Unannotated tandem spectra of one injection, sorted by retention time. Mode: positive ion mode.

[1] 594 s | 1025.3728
158.961 (23)
200.923 (5)
216.927 (6)
226.904 (10)
226.951 (100)
294.940 (13)
311.932 (4)
312.992 (4)
352.884 (6)
362.923 (10)
365.141 (7)
391.245 (4)
420.872 (4)
430.910 (5)
685.413 (10)
686.456 (5)
844.794 (4)

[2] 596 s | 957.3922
158.932 (4)
158.962 (23)
159.966 (3)
200.957 (5)
216.923 (9)
218.926 (5)
226.953 (100)
227.946 (4)
243.938 (3)
268.957 (3)
270.980 (3)
294.943 (13)
299.178 (8)
352.888 (3)
362.926 (6)
363.930 (3)
378.913 (4)
379.914 (4)
430.908 (3)
458.874 (3)
676.886 (3)
685.441 (13)
686.433 (6)

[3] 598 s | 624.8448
158.964 (16)
190.984 (3)
199.988 (4)
200.955 (10)
206.976 (3)
216.923 (34)
216.971 (3)
217.924 (5)
218.891 (4)
218.920 (11)
226.918 (8)
226.951 (47)
227.952 (4)
285.944 (3)
287.945 (3)
290.939 (3)
311.251 (3)
331.958 (7)
352.894 (3)
393.949 (7)
455.985 (5)
457.993 (6)
475.906 (4)
475.982 (6)
477.986 (12)
478.979 (4)
539.828 (5)
539.913 (3)
540.003 (25)
540.996 (4)
541.033 (3)
558.013 (8)
621.870 (8)
622.032 (100)
623.004 (11)
623.038 (28)

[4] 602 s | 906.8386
158.964 (12)
216.927 (5)
226.953 (100)
270.976 (5)
284.919 (3)
292.963 (4)
294.936 (16)
296.915 (3)
298.039 (4)
362.822 (4)
362.920 (32)
430.813 (5)
430.920 (21)
432.930 (4)
498.889 (6)
556.837 (4)
566.886 (5)
666.909 (4)
775.551 (3)
841.711 (3)
842.661 (3)

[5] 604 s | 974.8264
135.006 (6)
158.965 (8)
159.956 (4)
203.223 (4)
218.924 (5)
224.037 (4)
226.953 (100)
227.958 (5)
228.958 (4)
245.061 (4)
292.958 (4)
294.854 (5)
294.935 (15)
362.851 (5)
362.924 (30)
430.922 (22)
431.900 (4)
483.301 (4)
498.915 (13)
566.892 (10)
575.443 (6)
634.868 (6)

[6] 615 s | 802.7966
147.011 (5)
158.935 (8)
158.964 (18)
184.056 (6)
184.076 (12)
195.106 (8)
200.962 (16)
226.949 (100)
243.960 (5)
256.953 (6)
270.956 (7)
270.987 (17)
294.885 (5)
294.933 (10)
295.918 (6)
312.036 (5)
324.882 (7)
326.943 (7)
336.930 (7)
342.909 (7)
362.934 (17)
392.882 (7)
406.951 (6)
528.864 (5)
679.017 (5)

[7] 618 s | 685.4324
158.966 (4)
175.035 (5)
216.926 (9)
218.884 (3)
226.956 (9)
239.092 (5)
276.877 (3)
294.948 (5)
299.073 (4)
317.173 (4)
355.048 (3)
430.102 (4)
617.468 (5)
617.513 (21)
618.531 (4)
685.433 (100)

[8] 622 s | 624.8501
158.969 (16)
200.957 (4)
216.922 (14)
226.950 (23)
311.282 (3)
331.957 (5)
340.364 (4)
393.967 (5)
475.992 (4)
478.010 (4)
540.015 (17)
541.013 (3)
558.027 (5)
622.030 (100)
622.956 (5)
623.035 (18)

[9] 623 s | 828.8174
111.072 (5)
135.003 (12)
158.954 (9)
184.075 (6)
200.950 (11)
216.923 (37)
218.908 (10)
226.952 (100)
227.952 (5)
270.947 (5)
270.978 (14)
284.895 (7)
286.905 (10)
294.934 (6)
336.908 (11)
352.812 (5)
352.902 (11)
353.904 (5)
362.908 (9)
362.935 (12)
420.896 (12)
421.900 (5)
422.878 (5)
423.119 (5)
430.924 (5)
461.238 (7)
488.877 (8)
489.040 (5)
498.875 (5)
760.586 (5)
825.663 (5)
826.749 (6)

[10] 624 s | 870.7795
135.002 (7)
158.965 (18)
190.929 (6)
200.948 (14)
216.927 (8)
217.163 (5)
218.912 (6)
226.950 (100)
227.957 (8)
243.940 (5)
252.875 (4)
260.964 (5)
264.866 (5)
268.965 (7)
270.955 (10)
270.982 (10)
291.161 (4)
294.935 (14)
324.899 (7)
362.874 (6)
362.916 (14)
420.868 (5)
430.910 (15)
464.868 (5)
482.217 (4)
807.650 (5)
868.680 (6)
868.756 (4)

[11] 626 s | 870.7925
135.006 (5)
150.067 (5)
158.950 (13)
158.969 (19)
200.947 (14)
216.925 (6)
226.899 (5)
226.950 (100)
227.950 (10)
243.953 (5)
244.974 (7)
256.972 (6)
265.977 (6)
270.980 (8)
294.926 (9)
294.949 (18)
320.962 (6)
336.923 (7)
352.898 (6)
362.920 (25)
396.935 (6)
408.918 (5)
430.918 (14)
462.859 (5)
464.901 (6)
498.718 (5)
528.822 (8)

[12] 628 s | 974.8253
158.962 (7)
159.956 (3)
162.045 (4)
174.958 (4)
205.980 (3)
216.918 (8)
226.895 (5)
226.950 (100)
243.944 (6)
262.955 (4)
265.958 (6)
270.985 (4)
271.979 (5)
286.976 (4)
294.000 (4)
294.934 (20)
298.996 (3)
358.951 (3)
362.866 (8)
362.924 (35)
363.929 (4)
426.850 (5)
430.914 (42)
435.099 (5)
437.192 (5)
463.205 (4)
498.834 (5)
498.898 (19)
566.821 (5)
566.882 (5)
634.873 (7)
645.462 (4)
703.849 (4)
836.644 (8)
837.646 (5)
838.697 (4)

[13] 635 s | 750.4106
132.990 (4)
135.003 (9)
158.966 (3)
176.065 (4)
200.949 (7)
216.918 (5)
218.920 (5)
226.950 (20)
270.975 (8)
447.276 (4)
694.342 (3)
709.173 (3)
709.220 (4)
709.291 (18)
709.378 (100)
710.238 (4)
710.378 (47)
711.382 (67)
712.300 (6)
712.373 (30)
713.352 (3)
713.395 (4)
750.417 (5)

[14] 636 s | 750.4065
135.001 (7)
158.963 (10)
200.954 (4)
216.921 (4)
226.953 (11)
270.973 (5)
709.193 (3)
709.264 (7)
709.380 (100)
710.232 (3)
710.315 (14)
710.379 (45)
711.374 (49)
712.382 (20)
750.402 (6)

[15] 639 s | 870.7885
158.963 (13)
200.952 (12)
216.911 (6)
218.913 (6)
226.950 (100)
244.977 (6)
260.943 (5)
261.030 (5)
270.941 (6)
270.978 (15)
292.995 (5)
294.937 (30)
325.047 (5)
336.934 (5)
357.044 (5)
362.852 (5)
362.923 (33)
392.856 (5)
396.921 (5)
406.943 (6)
430.918 (15)
462.854 (6)
465.903 (5)
502.278 (5)
868.684 (9)

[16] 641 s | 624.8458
125.995 (3)
158.969 (8)
216.920 (18)
218.916 (8)
226.953 (29)
271.903 (3)
292.929 (6)
352.911 (3)
393.984 (4)
395.969 (4)
455.998 (4)
456.075 (3)
475.965 (6)
477.985 (11)
539.954 (4)
540.007 (15)
558.009 (6)
622.023 (100)
623.032 (14)

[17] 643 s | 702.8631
158.965 (30)
226.950 (100)
228.964 (4)
294.937 (9)
362.928 (12)

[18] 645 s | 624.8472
148.961 (4)
158.965 (20)
175.045 (5)
200.955 (10)
216.924 (36)
218.917 (6)
226.950 (31)
228.968 (4)
248.983 (5)
250.926 (6)
286.848 (4)
294.934 (4)
311.298 (3)
319.231 (4)
351.953 (4)
352.906 (4)
393.960 (6)
394.929 (3)
413.975 (6)
415.984 (4)
454.464 (5)
455.985 (8)
475.977 (5)
476.008 (5)
477.889 (4)
477.980 (11)
492.004 (4)
539.971 (12)
540.983 (4)
558.010 (13)
602.029 (4)
621.852 (5)
622.032 (100)
622.148 (5)
623.030 (38)

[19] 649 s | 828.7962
158.960 (12)
162.024 (5)
162.053 (5)
216.927 (16)
217.054 (5)
218.921 (7)
226.951 (100)
227.955 (5)
270.984 (11)
282.942 (6)
284.912 (5)
294.941 (13)
307.314 (5)
350.888 (5)
352.865 (8)
352.893 (10)
354.903 (6)
356.028 (5)
362.912 (9)
362.929 (10)
371.370 (5)
372.909 (5)
379.905 (8)
407.275 (5)
420.876 (5)
422.867 (6)
430.901 (12)
488.866 (13)
555.446 (5)
657.555 (5)
673.500 (5)

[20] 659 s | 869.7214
158.964 (29)
176.062 (5)
200.947 (13)
226.950 (100)
270.979 (5)
321.228 (7)
326.955 (4)
329.189 (4)
336.928 (6)
362.924 (17)
393.887 (6)
430.903 (5)
460.862 (6)
498.912 (4)
587.484 (4)
615.499 (6)
869.732 (40)

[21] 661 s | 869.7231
158.966 (21)
172.987 (7)
200.934 (9)
200.954 (6)
216.922 (9)
226.951 (100)
256.929 (8)
270.976 (9)
294.942 (14)
294.997 (6)
325.896 (6)
362.922 (12)
392.901 (9)
430.905 (12)
460.927 (6)
587.399 (5)
587.466 (6)
613.355 (6)
613.466 (6)
613.513 (6)
617.432 (8)
667.403 (7)
867.657 (8)
867.728 (11)
869.720 (61)

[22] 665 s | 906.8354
158.961 (11)
200.948 (4)
226.872 (5)
226.951 (100)
227.958 (6)
256.943 (3)
270.984 (4)
294.936 (12)
362.925 (45)
363.930 (7)
430.836 (5)
430.912 (27)
498.909 (10)

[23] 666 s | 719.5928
134.984 (5)
150.138 (5)
158.966 (28)
226.952 (42)
242.926 (8)
243.938 (20)
270.978 (5)
308.955 (7)
311.896 (6)
311.932 (6)
312.043 (9)
351.181 (7)
351.247 (39)
353.254 (5)
362.931 (6)
379.012 (5)
447.910 (5)
464.897 (5)
649.084 (5)
717.619 (6)
719.599 (100)

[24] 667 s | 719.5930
156.992 (5)
158.963 (9)
175.037 (10)
200.954 (12)
226.953 (53)
243.941 (20)
270.985 (6)
294.939 (5)
308.971 (6)
309.970 (5)
310.980 (8)
311.924 (5)
312.038 (12)
313.026 (7)
340.954 (5)
351.246 (79)
352.256 (12)
362.887 (5)
362.921 (6)
378.871 (6)
379.860 (5)
379.895 (6)
438.179 (5)
446.842 (6)
447.892 (6)
717.627 (10)
719.596 (100)

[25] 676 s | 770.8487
158.962 (11)
226.951 (100)
294.935 (10)
362.924 (13)
430.914 (9)

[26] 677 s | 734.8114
158.966 (33)
176.053 (5)
179.017 (5)
190.969 (4)
216.919 (5)
217.071 (5)
226.948 (100)
227.946 (7)
227.970 (7)
258.962 (7)
260.944 (5)
270.976 (10)
274.921 (4)
294.939 (15)
362.916 (8)
430.913 (5)
528.980 (4)
732.470 (4)

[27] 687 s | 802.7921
132.989 (6)
135.004 (5)
158.966 (33)
174.949 (5)
184.066 (5)
195.108 (5)
226.951 (100)
227.944 (5)
270.980 (5)
294.940 (13)
299.117 (4)
311.914 (4)
326.945 (6)
362.897 (5)
362.928 (4)
430.911 (5)
431.918 (5)
433.284 (4)
460.835 (4)
460.889 (4)
503.303 (4)

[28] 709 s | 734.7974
135.008 (13)
158.964 (33)
200.947 (6)
226.952 (100)
230.981 (6)
256.909 (5)
256.963 (7)
270.959 (8)
294.947 (6)
324.877 (5)
362.924 (10)
380.968 (5)
731.605 (9)

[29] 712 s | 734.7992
134.988 (6)
158.966 (24)
190.973 (10)
200.957 (6)
226.909 (13)
226.949 (100)
227.944 (11)
256.944 (5)
294.943 (6)
324.898 (11)
327.053 (8)
362.926 (15)
363.207 (7)
430.825 (6)
566.883 (6)
665.642 (6)
731.643 (9)

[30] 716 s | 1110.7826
158.966 (7)
177.073 (5)
226.949 (100)
270.967 (5)
294.934 (10)
356.077 (5)
358.932 (5)
362.857 (5)
362.929 (45)
430.811 (6)
430.905 (54)
431.915 (8)
474.959 (5)
498.846 (5)
498.909 (31)
499.877 (5)
566.589 (5)
566.865 (16)
566.902 (24)
567.873 (8)
634.885 (17)
702.851 (6)
770.830 (8)
838.874 (7)
839.812 (5)

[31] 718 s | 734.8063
148.986 (5)
156.975 (5)
158.942 (5)
158.966 (28)
174.945 (5)
188.976 (5)
198.047 (5)
202.015 (5)
226.950 (100)
270.972 (5)
281.213 (5)
294.936 (9)
325.215 (5)
329.261 (5)
362.929 (15)
399.066 (5)
430.916 (7)
610.927 (5)
731.596 (5)

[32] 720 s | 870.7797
158.962 (11)
226.950 (100)
227.951 (4)
270.960 (5)
291.187 (4)
294.940 (10)
306.905 (4)
336.916 (6)
362.930 (22)
395.973 (4)
396.900 (4)
418.996 (4)
430.909 (11)
460.852 (4)

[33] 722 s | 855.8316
158.969 (8)
200.912 (4)
200.951 (6)
226.883 (7)
226.951 (100)
227.931 (10)
227.964 (10)
243.939 (27)
244.980 (7)
270.982 (18)
294.908 (5)
294.940 (12)
297.050 (4)
311.008 (7)
312.030 (5)
362.924 (11)
380.888 (5)
383.843 (4)
430.897 (9)
447.898 (6)
460.833 (4)
464.890 (4)
516.922 (4)
709.757 (4)
782.750 (6)
841.656 (5)

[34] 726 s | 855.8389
120.984 (5)
158.966 (20)
159.964 (7)
173.019 (4)
200.946 (9)
226.951 (100)
243.893 (8)
243.946 (17)
270.977 (6)
294.929 (6)
308.945 (6)
311.927 (10)
311.992 (4)
312.037 (5)
322.979 (5)
349.000 (5)
362.920 (20)
379.910 (13)
397.234 (4)
430.904 (17)
447.896 (13)
519.239 (5)
528.852 (5)
580.880 (4)

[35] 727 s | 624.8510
107.969 (4)
158.963 (18)
200.952 (17)
216.920 (19)
218.922 (7)
226.954 (34)
269.886 (5)
282.965 (5)
284.915 (4)
286.990 (4)
288.929 (5)
288.963 (4)
294.947 (8)
296.997 (4)
331.957 (7)
351.915 (4)
351.951 (5)
393.982 (4)
395.963 (5)
413.972 (6)
415.922 (5)
415.960 (6)
475.967 (7)
476.005 (6)
477.987 (13)
539.794 (4)
539.945 (5)
539.999 (22)
558.009 (10)
621.574 (4)
621.825 (5)
621.875 (6)
621.940 (20)
622.023 (100)
622.867 (4)
623.031 (25)

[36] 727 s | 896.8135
148.928 (7)
148.967 (5)
158.966 (37)
200.948 (10)
216.923 (28)
218.919 (18)
226.952 (100)
243.945 (9)
270.977 (16)
280.995 (6)
284.916 (8)
294.938 (19)
298.026 (7)
327.937 (5)
336.924 (11)
352.898 (23)
354.889 (6)
354.948 (6)
355.038 (5)
362.924 (19)
392.891 (5)
406.954 (8)
420.882 (22)
422.862 (9)
430.916 (12)
447.897 (8)
488.877 (9)
490.858 (7)
498.913 (8)
624.796 (5)
654.919 (5)
675.206 (5)
893.687 (8)

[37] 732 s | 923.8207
158.965 (25)
200.957 (9)
218.932 (6)
226.885 (6)
226.951 (100)
227.950 (6)
242.943 (8)
243.941 (14)
244.969 (6)
294.936 (14)
295.937 (6)
297.235 (6)
310.929 (12)
336.926 (10)
362.889 (9)
362.922 (26)
363.936 (7)
378.911 (7)
379.913 (11)
404.903 (9)
420.866 (6)
430.869 (6)
430.918 (15)
446.898 (17)
447.878 (10)
447.906 (18)
472.900 (12)
498.888 (8)
514.855 (10)
515.885 (10)
516.868 (7)
566.866 (10)
583.872 (6)
586.293 (9)
722.295 (6)
744.852 (9)

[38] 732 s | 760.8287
158.964 (25)
184.072 (30)
185.059 (8)
200.953 (34)
201.967 (4)
216.921 (40)
218.897 (4)
218.920 (16)
223.212 (5)
226.950 (100)
284.905 (6)
289.068 (4)
289.913 (5)
294.954 (5)
336.895 (5)
336.927 (6)
352.867 (9)
352.902 (11)
354.883 (7)
362.916 (8)
404.897 (5)
420.883 (5)
430.906 (11)
510.235 (6)
540.842 (4)
547.825 (4)

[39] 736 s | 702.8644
158.965 (21)
226.952 (100)
294.940 (4)
362.926 (13)
430.908 (5)

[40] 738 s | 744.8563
146.985 (4)
148.004 (8)
158.966 (21)
184.074 (22)
200.952 (100)
201.952 (9)
202.970 (4)
226.950 (28)
242.932 (4)
268.937 (4)
270.968 (5)
289.086 (4)
336.927 (28)
338.926 (4)
378.906 (8)
404.898 (8)
430.899 (4)
446.898 (6)
472.879 (4)
472.910 (12)
488.261 (7)
650.848 (4)

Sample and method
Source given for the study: animalia
Acquired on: maXis
Preparation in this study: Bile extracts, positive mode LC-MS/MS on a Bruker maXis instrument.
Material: gallbladder
Method: positive mode LC-MS/MS, maXis
Data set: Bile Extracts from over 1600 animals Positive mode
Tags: Bile Acids, Animals, Bile Salts
